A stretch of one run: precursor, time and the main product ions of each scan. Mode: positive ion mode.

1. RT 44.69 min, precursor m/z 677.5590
- Ion at 253.9153, int. 22
- Ion at 342.2801, int. 21
- Ion at 471.3584, int. 19
- Ion at 595.7958, int. 37
- Ion at 616.3580, int. 25
- Ion at 631.4808, int. 38
- Ion at 633.2332, int. 24
- Ion at 648.2953, int. 20
- Ion at 659.3951, int. 100
- Ion at 660.6548, int. 32

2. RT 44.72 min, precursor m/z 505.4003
- Ion at 220.9804, int. 12
- Ion at 235.2244, int. 16
- Ion at 335.2391, int. 12
- Ion at 401.1192, int. 13
- Ion at 420.1017, int. 13
- Ion at 462.5438, int. 20
- Ion at 487.4341, int. 92
- Ion at 488.3760, int. 22
- Ion at 497.1501, int. 65
- Ion at 505.3981, int. 100

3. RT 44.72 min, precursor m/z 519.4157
- Ion at 305.2691, int. 17
- Ion at 337.0949, int. 18
- Ion at 372.3973, int. 20
- Ion at 399.1940, int. 20
- Ion at 407.8847, int. 25
- Ion at 461.9048, int. 34
- Ion at 475.3552, int. 18
- Ion at 501.4834, int. 100
- Ion at 505.0760, int. 19
- Ion at 510.4372, int. 36

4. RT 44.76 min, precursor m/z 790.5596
- Ion at 463.2388, int. 37
- Ion at 506.2388, int. 40
- Ion at 584.0356, int. 60
- Ion at 731.6060, int. 73
- Ion at 746.2587, int. 36
- Ion at 747.5739, int. 42
- Ion at 756.7048, int. 32
- Ion at 760.9958, int. 44
- Ion at 772.2936, int. 100
- Ion at 773.5297, int. 51

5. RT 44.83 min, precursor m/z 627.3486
- Ion at 203.1410, int. 43
- Ion at 239.1471, int. 28
- Ion at 313.2447, int. 81
- Ion at 339.2314, int. 77
- Ion at 341.3332, int. 45
- Ion at 345.3405, int. 26
- Ion at 353.4351, int. 22
- Ion at 371.2502, int. 100
- Ion at 535.4896, int. 15
- Ion at 609.4007, int. 18

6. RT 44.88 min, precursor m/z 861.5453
- Ion at 282.9395, int. 100
- Ion at 283.9258, int. 32
- Ion at 285.0024, int. 26
- Ion at 577.5555, int. 14
- Ion at 578.6404, int. 15
- Ion at 579.5408, int. 31
- Ion at 599.6030, int. 7
- Ion at 600.4702, int. 16
- Ion at 601.6213, int. 30
- Ion at 843.6106, int. 7

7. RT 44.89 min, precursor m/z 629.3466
- Ion at 247.0905, int. 33
- Ion at 314.3352, int. 100
- Ion at 315.3296, int. 43
- Ion at 341.1937, int. 34
- Ion at 344.2577, int. 26
- Ion at 345.2869, int. 36
- Ion at 371.2535, int. 48
- Ion at 372.3735, int. 50
- Ion at 377.3753, int. 54
- Ion at 611.4381, int. 57

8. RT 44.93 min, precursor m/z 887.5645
- Ion at 184.0729, int. 100
- Ion at 185.0766, int. 15
- Ion at 278.3338, int. 6
- Ion at 283.0182, int. 16
- Ion at 313.2750, int. 11
- Ion at 371.2953, int. 12
- Ion at 584.8679, int. 6
- Ion at 627.5351, int. 10
- Ion at 828.5342, int. 12
- Ion at 887.5555, int. 22

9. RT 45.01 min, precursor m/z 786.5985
- Ion at 183.9844, int. 100
- Ion at 185.0931, int. 2
- Ion at 437.4534, int. 2
- Ion at 522.4809, int. 3
- Ion at 601.6012, int. 22
- Ion at 608.5995, int. 2
- Ion at 645.5836, int. 4
- Ion at 688.5778, int. 14
- Ion at 726.5569, int. 3
- Ion at 727.6400, int. 5

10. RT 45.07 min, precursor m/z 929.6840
- Ion at 469.4380, int. 97
- Ion at 483.3961, int. 100
- Ion at 665.5701, int. 18
- Ion at 669.4915, int. 13
- Ion at 673.7120, int. 11
- Ion at 687.3092, int. 24
- Ion at 843.7046, int. 17
- Ion at 870.7897, int. 10
- Ion at 894.5464, int. 11
- Ion at 911.7231, int. 29

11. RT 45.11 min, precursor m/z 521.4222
- Ion at 233.2683, int. 14
- Ion at 237.1826, int. 19
- Ion at 265.2341, int. 11
- Ion at 436.2747, int. 13
- Ion at 439.4270, int. 14
- Ion at 447.5192, int. 15
- Ion at 461.2698, int. 11
- Ion at 475.5242, int. 21
- Ion at 503.3800, int. 100
- Ion at 504.3040, int. 55

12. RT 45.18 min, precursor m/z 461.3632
- Ion at 83.1178, int. 6
- Ion at 85.1053, int. 19
- Ion at 141.0905, int. 67
- Ion at 148.9804, int. 7
- Ion at 155.0996, int. 45
- Ion at 289.0898, int. 100
- Ion at 289.7297, int. 4
- Ion at 303.2241, int. 70
- Ion at 307.1848, int. 36
- Ion at 321.2131, int. 36

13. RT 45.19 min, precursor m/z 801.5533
- Ion at 184.0221, int. 100
- Ion at 219.1887, int. 44
- Ion at 546.3491, int. 30
- Ion at 616.6357, int. 46
- Ion at 618.6912, int. 48
- Ion at 673.5685, int. 62
- Ion at 741.4799, int. 42
- Ion at 742.6666, int. 28
- Ion at 757.5496, int. 29
- Ion at 784.5885, int. 88

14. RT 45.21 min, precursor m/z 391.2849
- Ion at 95.0937, int. 19
- Ion at 149.0489, int. 14
- Ion at 265.0514, int. 12
- Ion at 287.3019, int. 22
- Ion at 329.3546, int. 63
- Ion at 333.0586, int. 45
- Ion at 345.2935, int. 56
- Ion at 355.3640, int. 17
- Ion at 360.1379, int. 13
- Ion at 373.3153, int. 100

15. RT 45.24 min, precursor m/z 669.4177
- Ion at 255.1177, int. 48
- Ion at 311.2656, int. 76
- Ion at 413.2420, int. 42
- Ion at 467.2713, int. 49
- Ion at 571.5383, int. 69
- Ion at 609.3345, int. 57
- Ion at 611.6201, int. 100
- Ion at 625.4029, int. 44
- Ion at 633.6520, int. 77
- Ion at 651.6399, int. 63

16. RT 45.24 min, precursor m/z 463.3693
- Ion at 141.0793, int. 49
- Ion at 142.1477, int. 65
- Ion at 289.1371, int. 40
- Ion at 290.1150, int. 100
- Ion at 291.1239, int. 73
- Ion at 304.1721, int. 66
- Ion at 305.2115, int. 87
- Ion at 351.2307, int. 40
- Ion at 445.3413, int. 36
- Ion at 446.1681, int. 43

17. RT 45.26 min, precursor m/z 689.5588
- Ion at 183.9791, int. 76
- Ion at 265.2157, int. 100
- Ion at 286.2743, int. 31
- Ion at 406.4262, int. 52
- Ion at 527.4361, int. 30
- Ion at 531.4410, int. 30
- Ion at 601.4534, int. 43
- Ion at 608.2409, int. 35
- Ion at 671.3865, int. 86
- Ion at 675.5635, int. 33

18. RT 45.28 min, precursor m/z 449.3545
- Ion at 141.0728, int. 56
- Ion at 142.0820, int. 39
- Ion at 148.9701, int. 15
- Ion at 289.1976, int. 32
- Ion at 290.1978, int. 100
- Ion at 291.1126, int. 84
- Ion at 308.1855, int. 16
- Ion at 309.1859, int. 19
- Ion at 431.3763, int. 50
- Ion at 432.3422, int. 13

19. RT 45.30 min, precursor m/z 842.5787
- Ion at 306.1564, int. 33
- Ion at 321.9893, int. 47
- Ion at 503.3810, int. 33
- Ion at 659.5569, int. 68
- Ion at 661.2721, int. 27
- Ion at 744.6683, int. 52
- Ion at 755.6122, int. 51
- Ion at 783.3706, int. 72
- Ion at 824.4972, int. 94
- Ion at 825.4767, int. 100

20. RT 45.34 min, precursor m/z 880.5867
- Ion at 146.9821, int. 2
- Ion at 184.0731, int. 26
- Ion at 286.9899, int. 100
- Ion at 305.0003, int. 8
- Ion at 437.2039, int. 2
- Ion at 438.1980, int. 2
- Ion at 463.2204, int. 4
- Ion at 625.2711, int. 4
- Ion at 719.4661, int. 4
- Ion at 855.7217, int. 2

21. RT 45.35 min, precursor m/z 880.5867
- Ion at 184.0146, int. 4
- Ion at 286.9019, int. 100
- Ion at 556.6376, int. 7
- Ion at 603.4493, int. 5
- Ion at 625.3848, int. 7
- Ion at 793.8964, int. 4
- Ion at 821.6396, int. 20
- Ion at 822.5500, int. 4
- Ion at 862.6787, int. 4
- Ion at 863.6517, int. 8

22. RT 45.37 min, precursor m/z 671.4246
- Ion at 391.2799, int. 29
- Ion at 409.1930, int. 20
- Ion at 463.2063, int. 21
- Ion at 488.4471, int. 20
- Ion at 504.3534, int. 43
- Ion at 522.4123, int. 18
- Ion at 549.2892, int. 20
- Ion at 602.5453, int. 19
- Ion at 612.4085, int. 35
- Ion at 652.7278, int. 100

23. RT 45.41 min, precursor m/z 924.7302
- Ion at 664.4221, int. 100
- Ion at 665.5181, int. 70
- Ion at 668.4338, int. 64
- Ion at 683.5204, int. 54
- Ion at 706.4503, int. 49
- Ion at 762.5891, int. 72
- Ion at 763.4999, int. 43
- Ion at 837.1165, int. 37
- Ion at 906.5658, int. 78
- Ion at 907.8208, int. 51

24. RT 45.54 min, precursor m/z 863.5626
- Ion at 265.2004, int. 40
- Ion at 284.0812, int. 60
- Ion at 285.0034, int. 60
- Ion at 620.7043, int. 37
- Ion at 678.7372, int. 50
- Ion at 721.4319, int. 59
- Ion at 723.6798, int. 79
- Ion at 762.2793, int. 42
- Ion at 776.5908, int. 100
- Ion at 845.6108, int. 94

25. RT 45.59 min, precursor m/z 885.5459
- Ion at 184.0790, int. 1
- Ion at 265.0480, int. 3
- Ion at 283.0080, int. 100
- Ion at 441.3049, int. 1
- Ion at 603.5692, int. 40
- Ion at 621.4344, int. 2
- Ion at 625.5690, int. 56
- Ion at 626.5889, int. 1
- Ion at 643.6608, int. 7
- Ion at 723.5441, int. 1

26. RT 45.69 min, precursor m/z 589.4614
- Ion at 265.2053, int. 15
- Ion at 313.2514, int. 46
- Ion at 327.3955, int. 22
- Ion at 501.3645, int. 13
- Ion at 528.5539, int. 15
- Ion at 529.5002, int. 21
- Ion at 531.4100, int. 100
- Ion at 553.4564, int. 12
- Ion at 570.8301, int. 15
- Ion at 571.5379, int. 66

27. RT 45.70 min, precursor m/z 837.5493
- Ion at 396.2701, int. 18
- Ion at 527.0874, int. 19
- Ion at 557.2916, int. 24
- Ion at 575.9457, int. 20
- Ion at 705.0841, int. 35
- Ion at 718.4600, int. 25
- Ion at 752.5243, int. 34
- Ion at 778.6024, int. 83
- Ion at 819.5992, int. 100
- Ion at 829.1805, int. 30

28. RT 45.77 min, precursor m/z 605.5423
- Ion at 248.2735, int. 18
- Ion at 249.2223, int. 13
- Ion at 265.2436, int. 100
- Ion at 266.2409, int. 69
- Ion at 267.2527, int. 36
- Ion at 321.3609, int. 26
- Ion at 322.3451, int. 25
- Ion at 323.3892, int. 41
- Ion at 530.6375, int. 13
- Ion at 531.5664, int. 17

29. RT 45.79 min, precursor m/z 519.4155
- Ion at 135.0189, int. 43
- Ion at 255.1299, int. 42
- Ion at 341.1993, int. 35
- Ion at 371.3857, int. 34
- Ion at 421.0793, int. 43
- Ion at 459.3822, int. 43
- Ion at 461.4753, int. 100
- Ion at 474.2627, int. 48
- Ion at 478.9984, int. 52
- Ion at 510.6145, int. 59

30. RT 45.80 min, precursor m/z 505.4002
- Ion at 187.1977, int. 30
- Ion at 365.2486, int. 58
- Ion at 386.0482, int. 31
- Ion at 392.3355, int. 35
- Ion at 393.2464, int. 43
- Ion at 445.4142, int. 47
- Ion at 463.2627, int. 28
- Ion at 487.4489, int. 100
- Ion at 488.4428, int. 79
- Ion at 497.2493, int. 53

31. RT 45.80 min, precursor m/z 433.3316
- Ion at 98.9842, int. 100
- Ion at 100.9886, int. 1
- Ion at 149.0231, int. 4
- Ion at 208.9527, int. 20
- Ion at 210.9497, int. 26
- Ion at 212.9467, int. 4
- Ion at 320.9181, int. 4
- Ion at 322.9157, int. 3

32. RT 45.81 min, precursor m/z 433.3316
- Ion at 141.1380, int. 3
- Ion at 209.0349, int. 6
- Ion at 210.9202, int. 9
- Ion at 275.1217, int. 4
- Ion at 289.1426, int. 7
- Ion at 318.9128, int. 10
- Ion at 320.9027, int. 100
- Ion at 322.8570, int. 73
- Ion at 415.3142, int. 9
- Ion at 416.2461, int. 4

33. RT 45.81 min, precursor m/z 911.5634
- Ion at 184.0728, int. 59
- Ion at 283.0185, int. 100
- Ion at 284.0222, int. 22
- Ion at 285.0226, int. 16
- Ion at 293.2257, int. 13
- Ion at 311.2359, int. 34
- Ion at 341.3038, int. 50
- Ion at 367.2625, int. 52
- Ion at 651.5288, int. 38
- Ion at 911.5594, int. 62

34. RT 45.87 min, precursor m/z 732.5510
- Ion at 184.1382, int. 100
- Ion at 589.3829, int. 23
- Ion at 593.3457, int. 26
- Ion at 634.4347, int. 28
- Ion at 635.7027, int. 36
- Ion at 673.3872, int. 25
- Ion at 683.4677, int. 72
- Ion at 704.3583, int. 23
- Ion at 713.8147, int. 55
- Ion at 715.8695, int. 25

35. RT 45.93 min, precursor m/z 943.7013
- Ion at 483.4471, int. 100
- Ion at 587.3100, int. 7
- Ion at 637.4054, int. 9
- Ion at 679.4684, int. 7
- Ion at 701.4874, int. 8
- Ion at 781.5687, int. 8
- Ion at 831.3885, int. 9
- Ion at 858.9917, int. 7
- Ion at 925.4559, int. 24
- Ion at 926.6984, int. 7

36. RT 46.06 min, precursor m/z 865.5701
- Ion at 604.2348, int. 65
- Ion at 608.3478, int. 53
- Ion at 705.4305, int. 66
- Ion at 806.6667, int. 63
- Ion at 807.7028, int. 43
- Ion at 822.6965, int. 45
- Ion at 834.5092, int. 83
- Ion at 847.3282, int. 100
- Ion at 847.9360, int. 67
- Ion at 862.9740, int. 87

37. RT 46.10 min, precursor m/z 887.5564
- Ion at 282.9584, int. 100
- Ion at 283.9534, int. 37
- Ion at 285.0004, int. 23
- Ion at 603.4920, int. 8
- Ion at 604.5895, int. 17
- Ion at 605.5526, int. 42
- Ion at 625.6422, int. 13
- Ion at 626.6680, int. 20
- Ion at 627.5653, int. 63
- Ion at 645.6592, int. 10

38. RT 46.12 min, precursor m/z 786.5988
- Ion at 183.9982, int. 100
- Ion at 503.2092, int. 13
- Ion at 504.3641, int. 6
- Ion at 645.7478, int. 5
- Ion at 688.5054, int. 6
- Ion at 701.3505, int. 5
- Ion at 727.6227, int. 9
- Ion at 743.3612, int. 6
- Ion at 768.5574, int. 23
- Ion at 769.4473, int. 9

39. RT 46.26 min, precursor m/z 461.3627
- Ion at 99.1102, int. 26
- Ion at 141.1565, int. 51
- Ion at 149.0840, int. 5
- Ion at 155.0864, int. 42
- Ion at 195.1411, int. 1
- Ion at 289.0938, int. 100
- Ion at 303.1797, int. 82
- Ion at 307.2602, int. 24
- Ion at 321.2492, int. 24
- Ion at 425.3554, int. 2

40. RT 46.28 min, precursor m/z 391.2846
- Ion at 137.0572, int. 10
- Ion at 149.0395, int. 100
- Ion at 167.2106, int. 29
- Ion at 265.2583, int. 19
- Ion at 279.2436, int. 72
- Ion at 301.3640, int. 23
- Ion at 317.2743, int. 16
- Ion at 355.1686, int. 12
- Ion at 363.3998, int. 26
- Ion at 373.4114, int. 79

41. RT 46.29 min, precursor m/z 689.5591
- Ion at 184.0233, int. 100
- Ion at 265.2415, int. 10
- Ion at 332.2664, int. 9
- Ion at 346.3182, int. 10
- Ion at 369.2053, int. 8
- Ion at 407.2838, int. 15
- Ion at 591.7901, int. 11
- Ion at 615.4941, int. 9
- Ion at 629.6533, int. 11
- Ion at 671.5637, int. 28

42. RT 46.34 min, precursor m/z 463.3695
- Ion at 141.1394, int. 46
- Ion at 142.1478, int. 47
- Ion at 289.2813, int. 36
- Ion at 290.1211, int. 100
- Ion at 291.2056, int. 70
- Ion at 304.1700, int. 77
- Ion at 305.2259, int. 94
- Ion at 323.2441, int. 36
- Ion at 445.3647, int. 94
- Ion at 446.3522, int. 66

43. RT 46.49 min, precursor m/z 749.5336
- Ion at 184.0909, int. 64
- Ion at 364.3325, int. 18
- Ion at 443.4417, int. 17
- Ion at 577.7070, int. 100
- Ion at 609.4126, int. 16
- Ion at 648.3590, int. 18
- Ion at 693.6550, int. 28
- Ion at 708.3230, int. 21
- Ion at 732.1814, int. 55
- Ion at 733.1049, int. 38

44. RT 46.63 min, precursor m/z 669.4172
- Ion at 311.3034, int. 27
- Ion at 398.4263, int. 13
- Ion at 488.5544, int. 13
- Ion at 581.6137, int. 21
- Ion at 609.4424, int. 11
- Ion at 610.4380, int. 12
- Ion at 611.4705, int. 100
- Ion at 612.3342, int. 17
- Ion at 650.9932, int. 18
- Ion at 652.6152, int. 16

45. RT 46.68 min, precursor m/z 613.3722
- Ion at 443.1794, int. 1
- Ion at 444.1802, int. 8
- Ion at 445.1834, int. 10
- Ion at 499.2404, int. 5
- Ion at 500.2427, int. 46
- Ion at 501.2456, int. 100
- Ion at 556.3056, int. 6
- Ion at 557.3080, int. 26
- Ion at 613.3711, int. 2

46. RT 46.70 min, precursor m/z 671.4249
- Ion at 281.9842, int. 22
- Ion at 325.2334, int. 22
- Ion at 373.2461, int. 25
- Ion at 500.5084, int. 25
- Ion at 524.5007, int. 21
- Ion at 611.5914, int. 48
- Ion at 612.9269, int. 100
- Ion at 613.6512, int. 31
- Ion at 653.5989, int. 88
- Ion at 654.5260, int. 31

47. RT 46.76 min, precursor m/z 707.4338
- Ion at 97.0760, int. 14
- Ion at 124.9998, int. 2
- Ion at 184.0731, int. 100
- Ion at 185.0767, int. 19
- Ion at 186.0770, int. 7
- Ion at 499.2235, int. 1

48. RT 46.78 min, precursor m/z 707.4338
- Ion at 184.1017, int. 100
- Ion at 185.1798, int. 52
- Ion at 295.2682, int. 21
- Ion at 367.1515, int. 33
- Ion at 520.6541, int. 69
- Ion at 620.7877, int. 18
- Ion at 647.7804, int. 27
- Ion at 665.4969, int. 23
- Ion at 689.6555, int. 34
- Ion at 690.6451, int. 20

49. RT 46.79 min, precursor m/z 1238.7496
- Ion at 335.2166, int. 9
- Ion at 344.2526, int. 11
- Ion at 754.5072, int. 17
- Ion at 820.5505, int. 13
- Ion at 991.8167, int. 23
- Ion at 1016.0157, int. 22
- Ion at 1178.8303, int. 18
- Ion at 1221.5927, int. 27
- Ion at 1222.6541, int. 24
- Ion at 1238.7505, int. 100

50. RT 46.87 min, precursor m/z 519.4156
- Ion at 264.9967, int. 64
- Ion at 393.3737, int. 52
- Ion at 415.0686, int. 65
- Ion at 459.4679, int. 82
- Ion at 473.6548, int. 57
- Ion at 476.5541, int. 38
- Ion at 478.2936, int. 56
- Ion at 500.3177, int. 38
- Ion at 501.5515, int. 100
- Ion at 502.4607, int. 71

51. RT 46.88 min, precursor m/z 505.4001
- Ion at 180.9585, int. 12
- Ion at 206.9578, int. 16
- Ion at 216.1056, int. 11
- Ion at 351.3705, int. 12
- Ion at 417.1260, int. 17
- Ion at 433.8008, int. 14
- Ion at 462.4925, int. 12
- Ion at 487.4540, int. 100
- Ion at 488.2751, int. 37
- Ion at 496.4288, int. 14

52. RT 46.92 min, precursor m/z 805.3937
- Ion at 184.0145, int. 42
- Ion at 385.3074, int. 31
- Ion at 482.5386, int. 70
- Ion at 614.6429, int. 40
- Ion at 620.4996, int. 75
- Ion at 625.5568, int. 50
- Ion at 768.4904, int. 75
- Ion at 769.6550, int. 49
- Ion at 787.3553, int. 100
- Ion at 787.9818, int. 45

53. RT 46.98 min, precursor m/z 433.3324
- Ion at 98.9842, int. 100
- Ion at 149.0229, int. 2
- Ion at 172.9765, int. 1
- Ion at 208.9528, int. 20
- Ion at 210.9498, int. 28
- Ion at 212.9468, int. 3
- Ion at 320.9189, int. 5
- Ion at 322.9160, int. 4

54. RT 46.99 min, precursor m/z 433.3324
- Ion at 99.0815, int. 8
- Ion at 147.0813, int. 10
- Ion at 188.1318, int. 7
- Ion at 210.8548, int. 6
- Ion at 319.9408, int. 6
- Ion at 320.9632, int. 100
- Ion at 322.8977, int. 98
- Ion at 343.0974, int. 10
- Ion at 345.0734, int. 7
- Ion at 391.3987, int. 5

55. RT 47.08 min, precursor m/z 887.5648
- Ion at 283.0040, int. 14
- Ion at 284.0727, int. 4
- Ion at 285.2465, int. 4
- Ion at 343.1919, int. 7
- Ion at 603.5948, int. 5
- Ion at 605.6297, int. 5
- Ion at 627.0262, int. 12
- Ion at 627.6552, int. 100
- Ion at 702.7101, int. 4
- Ion at 869.6665, int. 3

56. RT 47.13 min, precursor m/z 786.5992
- Ion at 184.0018, int. 100
- Ion at 522.4672, int. 6
- Ion at 601.6206, int. 13
- Ion at 606.9009, int. 3
- Ion at 645.5492, int. 4
- Ion at 688.5326, int. 5
- Ion at 725.3274, int. 5
- Ion at 727.5829, int. 7
- Ion at 768.6298, int. 15
- Ion at 769.6625, int. 2

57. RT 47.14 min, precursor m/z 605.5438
- Ion at 135.1133, int. 2
- Ion at 149.1361, int. 3
- Ion at 264.2914, int. 2
- Ion at 265.2061, int. 19
- Ion at 266.2436, int. 3
- Ion at 267.2080, int. 3
- Ion at 321.3143, int. 4
- Ion at 531.5916, int. 4
- Ion at 549.4386, int. 7
- Ion at 605.5523, int. 100

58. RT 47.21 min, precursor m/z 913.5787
- Ion at 184.0729, int. 44
- Ion at 185.0766, int. 4
- Ion at 283.0186, int. 100
- Ion at 284.0217, int. 31
- Ion at 285.0231, int. 25
- Ion at 313.2533, int. 16
- Ion at 341.3041, int. 18
- Ion at 369.2777, int. 33
- Ion at 631.5541, int. 17
- Ion at 653.5458, int. 25

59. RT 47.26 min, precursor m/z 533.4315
- Ion at 288.9088, int. 63
- Ion at 300.9095, int. 39
- Ion at 304.9036, int. 13
- Ion at 306.9195, int. 23
- Ion at 317.9120, int. 15
- Ion at 322.9146, int. 20
- Ion at 347.9220, int. 31
- Ion at 415.8575, int. 23
- Ion at 474.8708, int. 100
- Ion at 492.8815, int. 38

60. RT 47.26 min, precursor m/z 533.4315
- Ion at 415.8980, int. 17
- Ion at 473.1393, int. 22
- Ion at 473.9043, int. 100
- Ion at 474.8872, int. 91
- Ion at 489.9059, int. 7
- Ion at 491.0370, int. 27
- Ion at 491.9556, int. 18
- Ion at 515.5524, int. 33
- Ion at 516.3201, int. 12
- Ion at 524.8000, int. 7

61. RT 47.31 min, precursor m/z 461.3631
- Ion at 85.0778, int. 12
- Ion at 141.0728, int. 53
- Ion at 148.9945, int. 10
- Ion at 155.1142, int. 41
- Ion at 289.0944, int. 100
- Ion at 303.0901, int. 87
- Ion at 307.1900, int. 24
- Ion at 321.1598, int. 16
- Ion at 401.2037, int. 2
- Ion at 443.8905, int. 2

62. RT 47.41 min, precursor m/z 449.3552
- Ion at 141.0954, int. 69
- Ion at 142.0961, int. 53
- Ion at 143.1254, int. 14
- Ion at 289.1428, int. 44
- Ion at 290.1539, int. 98
- Ion at 291.1240, int. 100
- Ion at 308.2630, int. 28
- Ion at 309.2619, int. 32
- Ion at 431.3370, int. 53
- Ion at 449.3576, int. 82

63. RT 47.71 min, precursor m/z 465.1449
- Ion at 149.0442, int. 17
- Ion at 151.0414, int. 9
- Ion at 341.0035, int. 13
- Ion at 342.0148, int. 17
- Ion at 343.0145, int. 25
- Ion at 344.0147, int. 75
- Ion at 360.0276, int. 26
- Ion at 361.0254, int. 34
- Ion at 362.0253, int. 100
- Ion at 432.0855, int. 45

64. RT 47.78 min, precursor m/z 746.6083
- Ion at 184.1531, int. 100
- Ion at 185.2406, int. 17
- Ion at 463.2502, int. 16
- Ion at 464.2775, int. 17
- Ion at 477.4208, int. 17
- Ion at 505.2366, int. 19
- Ion at 601.7494, int. 15
- Ion at 669.3450, int. 15
- Ion at 687.8455, int. 15
- Ion at 728.5065, int. 16

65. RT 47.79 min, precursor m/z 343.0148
- Ion at 325.9867, int. 4
- Ion at 326.9839, int. 33
- Ion at 328.9644, int. 1
- Ion at 341.0018, int. 1
- Ion at 343.0151, int. 100

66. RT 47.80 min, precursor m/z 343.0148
- Ion at 209.1646, int. 5
- Ion at 219.1145, int. 3
- Ion at 286.3129, int. 2
- Ion at 301.1156, int. 2
- Ion at 312.1306, int. 3
- Ion at 315.1536, int. 2
- Ion at 325.2758, int. 8
- Ion at 326.0420, int. 4
- Ion at 326.9952, int. 100
- Ion at 327.9761, int. 8

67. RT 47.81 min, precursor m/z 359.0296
- Ion at 189.0192, int. 13
- Ion at 243.2049, int. 13
- Ion at 246.2336, int. 11
- Ion at 271.1450, int. 22
- Ion at 298.3532, int. 23
- Ion at 299.1928, int. 26
- Ion at 303.2775, int. 9
- Ion at 323.2431, int. 15
- Ion at 341.3296, int. 100
- Ion at 342.1169, int. 16

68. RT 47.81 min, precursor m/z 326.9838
- Ion at 98.9842, int. 1
- Ion at 233.0355, int. 1
- Ion at 310.9627, int. 1
- Ion at 311.9597, int. 1
- Ion at 326.9844, int. 100

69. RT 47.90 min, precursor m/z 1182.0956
- Ion at 538.7305, int. 12
- Ion at 600.9707, int. 15
- Ion at 657.4118, int. 14
- Ion at 701.2628, int. 11
- Ion at 885.8369, int. 15
- Ion at 886.6274, int. 11
- Ion at 1036.9512, int. 17
- Ion at 1122.7480, int. 17
- Ion at 1134.7456, int. 19
- Ion at 1164.9011, int. 100

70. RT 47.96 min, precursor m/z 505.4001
- Ion at 122.9246, int. 14
- Ion at 223.1645, int. 15
- Ion at 381.2640, int. 19
- Ion at 422.9948, int. 14
- Ion at 445.5132, int. 16
- Ion at 447.3387, int. 19
- Ion at 477.4512, int. 15
- Ion at 487.3437, int. 100
- Ion at 488.2951, int. 87
- Ion at 497.1802, int. 76

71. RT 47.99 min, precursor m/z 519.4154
- Ion at 267.1955, int. 12
- Ion at 282.1481, int. 10
- Ion at 387.3216, int. 23
- Ion at 417.3660, int. 15
- Ion at 455.3701, int. 14
- Ion at 459.5385, int. 11
- Ion at 460.2666, int. 16
- Ion at 487.3709, int. 26
- Ion at 501.4791, int. 100
- Ion at 504.3887, int. 18

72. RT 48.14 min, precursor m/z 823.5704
- Ion at 483.5116, int. 29
- Ion at 568.5143, int. 23
- Ion at 640.6680, int. 83
- Ion at 649.7708, int. 24
- Ion at 666.6749, int. 24
- Ion at 724.2789, int. 48
- Ion at 725.5748, int. 91
- Ion at 764.6445, int. 100
- Ion at 788.7123, int. 28
- Ion at 798.2941, int. 28

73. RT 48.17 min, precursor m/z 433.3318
- Ion at 98.9842, int. 100
- Ion at 149.0231, int. 4
- Ion at 208.9527, int. 26
- Ion at 210.9498, int. 32
- Ion at 212.9469, int. 4
- Ion at 320.9187, int. 6
- Ion at 322.9160, int. 5
- Ion at 345.0152, int. 2
- Ion at 361.0255, int. 2
- Ion at 363.0235, int. 4

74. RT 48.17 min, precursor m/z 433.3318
- Ion at 208.9519, int. 5
- Ion at 210.9260, int. 10
- Ion at 318.9064, int. 13
- Ion at 320.9303, int. 100
- Ion at 321.8702, int. 6
- Ion at 322.9013, int. 76
- Ion at 323.9123, int. 5
- Ion at 343.0650, int. 5
- Ion at 344.1016, int. 5
- Ion at 345.0853, int. 11

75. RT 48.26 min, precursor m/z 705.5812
- Ion at 183.9854, int. 100
- Ion at 185.0105, int. 30
- Ion at 186.0089, int. 14
- Ion at 687.6262, int. 15

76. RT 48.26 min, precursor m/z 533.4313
- Ion at 288.9089, int. 14
- Ion at 300.9095, int. 10
- Ion at 304.9043, int. 11
- Ion at 317.9124, int. 9
- Ion at 322.9144, int. 16
- Ion at 347.9225, int. 27
- Ion at 415.8578, int. 16
- Ion at 433.8687, int. 8
- Ion at 474.8711, int. 100
- Ion at 492.8818, int. 37

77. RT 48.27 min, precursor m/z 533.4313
- Ion at 415.9092, int. 9
- Ion at 431.9720, int. 9
- Ion at 473.0772, int. 11
- Ion at 473.8799, int. 100
- Ion at 474.9638, int. 68
- Ion at 487.5087, int. 8
- Ion at 491.0555, int. 10
- Ion at 515.4843, int. 57
- Ion at 516.4657, int. 21
- Ion at 524.9090, int. 14

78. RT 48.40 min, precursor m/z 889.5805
- Ion at 563.5908, int. 8
- Ion at 629.6913, int. 100
- Ion at 633.1741, int. 9
- Ion at 727.5961, int. 8
- Ion at 791.7054, int. 11
- Ion at 802.5946, int. 23
- Ion at 804.5745, int. 11
- Ion at 830.5488, int. 10
- Ion at 846.3666, int. 7
- Ion at 871.6967, int. 29

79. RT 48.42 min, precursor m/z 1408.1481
- Ion at 685.6635, int. 1
- Ion at 686.6228, int. 3
- Ion at 703.6486, int. 81
- Ion at 704.6227, int. 100
- Ion at 705.6206, int. 32
- Ion at 717.6954, int. 4
- Ion at 718.6921, int. 5
- Ion at 886.6943, int. 44
- Ion at 887.6765, int. 73
- Ion at 888.6534, int. 31

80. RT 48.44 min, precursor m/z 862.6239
- Ion at 525.3818, int. 17
- Ion at 604.6620, int. 19
- Ion at 676.5107, int. 21
- Ion at 677.3389, int. 21
- Ion at 718.6572, int. 35
- Ion at 738.7070, int. 16
- Ion at 803.5004, int. 34
- Ion at 806.5204, int. 100
- Ion at 844.5345, int. 45
- Ion at 854.0033, int. 19

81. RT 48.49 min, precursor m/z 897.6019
- Ion at 503.7197, int. 38
- Ion at 613.5211, int. 40
- Ion at 615.6316, int. 55
- Ion at 637.5460, int. 100
- Ion at 734.9663, int. 34
- Ion at 765.7014, int. 53
- Ion at 817.5366, int. 37
- Ion at 838.6823, int. 85
- Ion at 879.8590, int. 76
- Ion at 889.1682, int. 49

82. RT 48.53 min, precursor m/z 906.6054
- Ion at 322.0746, int. 31
- Ion at 544.6302, int. 25
- Ion at 549.3471, int. 28
- Ion at 609.5255, int. 23
- Ion at 741.8708, int. 35
- Ion at 787.4452, int. 25
- Ion at 847.7592, int. 100
- Ion at 848.5518, int. 68
- Ion at 863.2157, int. 27
- Ion at 887.9476, int. 22

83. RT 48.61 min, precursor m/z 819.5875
- Ion at 104.1081, int. 3
- Ion at 184.0729, int. 100
- Ion at 185.0767, int. 11
- Ion at 412.7034, int. 3
- Ion at 427.9768, int. 3
- Ion at 462.1985, int. 4
- Ion at 521.2632, int. 49
- Ion at 525.5394, int. 3
- Ion at 558.4168, int. 3
- Ion at 721.5158, int. 5

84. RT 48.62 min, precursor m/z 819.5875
- Ion at 463.3632, int. 100
- Ion at 521.4442, int. 49
- Ion at 549.2919, int. 42
- Ion at 635.4119, int. 33
- Ion at 660.1317, int. 58
- Ion at 691.1979, int. 39
- Ion at 697.4659, int. 39
- Ion at 699.4524, int. 49
- Ion at 721.6556, int. 43
- Ion at 801.5203, int. 41

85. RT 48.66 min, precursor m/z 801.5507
- Ion at 184.1280, int. 33
- Ion at 444.2671, int. 35
- Ion at 461.3785, int. 6
- Ion at 503.2907, int. 54
- Ion at 652.5627, int. 12
- Ion at 682.7433, int. 29
- Ion at 683.6719, int. 8
- Ion at 724.6343, int. 7
- Ion at 742.5305, int. 100
- Ion at 783.6146, int. 61

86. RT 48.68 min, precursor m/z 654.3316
- Ion at 142.9965, int. 19
- Ion at 155.0423, int. 20
- Ion at 225.1080, int. 18
- Ion at 255.1812, int. 17
- Ion at 341.3250, int. 100
- Ion at 342.3151, int. 53
- Ion at 369.3119, int. 38
- Ion at 370.2635, int. 43
- Ion at 636.4625, int. 29
- Ion at 637.4471, int. 85

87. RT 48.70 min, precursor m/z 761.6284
- Ion at 184.0082, int. 100
- Ion at 185.0289, int. 18
- Ion at 505.3788, int. 3
- Ion at 523.3315, int. 5
- Ion at 576.6301, int. 9
- Ion at 663.5479, int. 6
- Ion at 703.5599, int. 13
- Ion at 725.6393, int. 2
- Ion at 743.7261, int. 5
- Ion at 744.6938, int. 2

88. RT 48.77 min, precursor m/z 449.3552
- Ion at 323.1676, int. 28
- Ion at 346.9261, int. 8
- Ion at 365.0933, int. 15
- Ion at 391.1774, int. 19
- Ion at 431.4072, int. 100
- Ion at 432.5084, int. 19
- Ion at 433.3073, int. 19

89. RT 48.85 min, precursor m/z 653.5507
- Ion at 203.0891, int. 10
- Ion at 215.1485, int. 8
- Ion at 225.1135, int. 7
- Ion at 267.2283, int. 11
- Ion at 295.1932, int. 17
- Ion at 309.3114, int. 7
- Ion at 313.2626, int. 10
- Ion at 341.2625, int. 100
- Ion at 369.3474, int. 35
- Ion at 653.5571, int. 79

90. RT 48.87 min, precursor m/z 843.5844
- Ion at 184.1020, int. 57
- Ion at 323.9939, int. 40
- Ion at 660.5092, int. 38
- Ion at 681.5388, int. 27
- Ion at 722.9661, int. 44
- Ion at 742.8749, int. 36
- Ion at 783.5375, int. 100
- Ion at 784.4838, int. 92
- Ion at 825.6217, int. 92
- Ion at 835.7938, int. 37

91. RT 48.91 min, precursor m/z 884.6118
- Ion at 184.0677, int. 100
- Ion at 223.8964, int. 10
- Ion at 258.0776, int. 16
- Ion at 508.5591, int. 21
- Ion at 624.6893, int. 21
- Ion at 625.5487, int. 11
- Ion at 627.6019, int. 27
- Ion at 726.4575, int. 10
- Ion at 797.6736, int. 12
- Ion at 866.6713, int. 30

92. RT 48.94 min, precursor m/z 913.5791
- Ion at 184.0728, int. 78
- Ion at 283.0184, int. 100
- Ion at 284.0219, int. 28
- Ion at 285.0221, int. 20
- Ion at 295.2416, int. 8
- Ion at 313.2531, int. 19
- Ion at 341.3044, int. 25
- Ion at 369.2781, int. 25
- Ion at 631.5570, int. 11
- Ion at 653.5479, int. 16

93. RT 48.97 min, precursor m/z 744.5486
- Ion at 183.9841, int. 100
- Ion at 185.0143, int. 17
- Ion at 485.2780, int. 6
- Ion at 621.5736, int. 5
- Ion at 647.5276, int. 4
- Ion at 684.5404, int. 4
- Ion at 685.4353, int. 7
- Ion at 686.5243, int. 8
- Ion at 725.6722, int. 6
- Ion at 736.6797, int. 8

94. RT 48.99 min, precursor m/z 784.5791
- Ion at 184.0017, int. 100
- Ion at 185.0948, int. 22
- Ion at 186.0842, int. 9
- Ion at 208.0014, int. 14
- Ion at 577.6027, int. 12
- Ion at 686.7529, int. 19
- Ion at 697.6649, int. 10
- Ion at 725.6818, int. 28
- Ion at 726.6326, int. 16
- Ion at 766.5492, int. 11

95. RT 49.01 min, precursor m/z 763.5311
- Ion at 109.1014, int. 3
- Ion at 184.0730, int. 66
- Ion at 185.0766, int. 15
- Ion at 186.0775, int. 8
- Ion at 325.1608, int. 3
- Ion at 327.1733, int. 5
- Ion at 345.1855, int. 12
- Ion at 577.5168, int. 3
- Ion at 578.5220, int. 30
- Ion at 665.4551, int. 100

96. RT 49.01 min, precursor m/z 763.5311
- Ion at 184.0419, int. 3
- Ion at 577.6684, int. 13
- Ion at 578.5804, int. 100
- Ion at 579.4858, int. 1
- Ion at 665.5002, int. 39
- Ion at 703.8109, int. 1
- Ion at 725.7017, int. 1
- Ion at 745.6616, int. 2

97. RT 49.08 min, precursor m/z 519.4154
- Ion at 169.1401, int. 27
- Ion at 234.9844, int. 15
- Ion at 265.2763, int. 13
- Ion at 281.0619, int. 61
- Ion at 471.6649, int. 13
- Ion at 473.0480, int. 41
- Ion at 487.0653, int. 34
- Ion at 501.2072, int. 100
- Ion at 501.8763, int. 20
- Ion at 503.2531, int. 16

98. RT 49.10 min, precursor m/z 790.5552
- Ion at 184.0776, int. 18
- Ion at 605.7156, int. 18
- Ion at 616.5614, int. 17
- Ion at 692.6091, int. 100
- Ion at 731.5360, int. 98
- Ion at 740.7269, int. 17
- Ion at 747.5632, int. 44
- Ion at 758.3888, int. 17
- Ion at 772.5565, int. 42
- Ion at 775.3129, int. 17

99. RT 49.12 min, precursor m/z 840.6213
- Ion at 184.0622, int. 50
- Ion at 321.3382, int. 11
- Ion at 655.2667, int. 23
- Ion at 697.7629, int. 11
- Ion at 739.5978, int. 17
- Ion at 753.7100, int. 30
- Ion at 781.5232, int. 66
- Ion at 784.5760, int. 22
- Ion at 822.5011, int. 39
- Ion at 840.6279, int. 100

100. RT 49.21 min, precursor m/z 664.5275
- Ion at 184.0426, int. 100
- Ion at 185.0871, int. 2
- Ion at 325.2460, int. 2
- Ion at 345.2562, int. 9
- Ion at 519.5524, int. 2
- Ion at 579.9234, int. 2
- Ion at 608.4805, int. 10
- Ion at 621.4313, int. 6
- Ion at 637.0972, int. 2
- Ion at 647.6630, int. 6

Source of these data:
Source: Homo sapiens
Acquired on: LTQ Orbitrap Velos
This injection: material: cultured lung cells, lipid extract; strain: Calu-3; treatment: mock infection; time: 0 h; method: lipidomics LC-MS/MS, positive mode, C18 column, LTQ Orbitrap Velos; extract: MPLEx chloroform/methanol, organic phase (lipids)
Dataset: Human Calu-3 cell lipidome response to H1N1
